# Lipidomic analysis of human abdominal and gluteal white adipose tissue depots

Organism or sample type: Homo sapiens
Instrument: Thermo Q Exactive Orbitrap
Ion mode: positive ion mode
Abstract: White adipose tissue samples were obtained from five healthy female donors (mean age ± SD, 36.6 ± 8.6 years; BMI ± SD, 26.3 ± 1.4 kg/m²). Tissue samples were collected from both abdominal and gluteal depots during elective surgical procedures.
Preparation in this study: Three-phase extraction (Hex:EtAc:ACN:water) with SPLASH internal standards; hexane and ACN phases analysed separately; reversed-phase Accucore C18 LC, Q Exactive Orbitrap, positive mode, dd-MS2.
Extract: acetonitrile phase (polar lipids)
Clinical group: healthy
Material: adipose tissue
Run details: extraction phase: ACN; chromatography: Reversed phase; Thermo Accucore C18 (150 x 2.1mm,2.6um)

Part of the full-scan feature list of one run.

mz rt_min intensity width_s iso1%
391.8301 2.92 5.8e4 123 -
294.9396 2.92 5.6e4 78 -
261.1120 2.92 5.0e4 104 -
258.2070 2.92 3.9e4 24 -
504.3082 2.97 2.3e5 19 -
384.3478 2.97 1.1e5 30 -
498.9024 2.97 6.7e4 64 -
499.0797 2.97 6.3e4 62 -
401.1759 2.97 6.1e4 72 -
490.3756 2.97 5.6e4 118 -
334.8764 2.97 5.3e4 91 -
493.1235 2.97 4.9e4 38 -
369.2642 2.97 4.9e4 11 -
374.0637 2.97 4.5e4 24 -
346.3321 3.01 4.4e5 11 -
419.2479 3.01 4.1e4 11 -
426.3584 3.06 4.1e5 11 -
399.3590 3.06 3.5e5 11 -
328.3216 3.06 3.4e5 14 -
298.2747 3.06 1.6e5 11 -
439.4268 3.06 1.6e5 14 -
447.9050 3.06 7.5e4 72 -
333.3004 3.10 4.6e5 35 21
306.8523 3.10 1.9e5 147 -
344.3165 3.10 1.8e5 11 -
378.3585 3.10 1.5e5 59 -
452.3384 3.10 5.1e4 19 -
328.3580 3.15 3.1e5 73 -
407.3374 3.15 1.9e5 16 -
581.4005 3.15 1.0e5 27 -
667.4802 3.15 9.8e4 62 -
373.9004 3.15 9.0e4 118 -
623.9557 3.15 8.9e4 67 -
317.8862 3.15 7.9e4 91 -
356.3894 3.15 7.8e4 85 -
711.5074 3.15 5.4e4 24 -
572.4889 3.15 5.4e4 85 -
469.3627 3.15 5.2e4 16 -
437.8760 3.15 5.0e4 46 -
482.8564 3.15 5.0e4 93 -
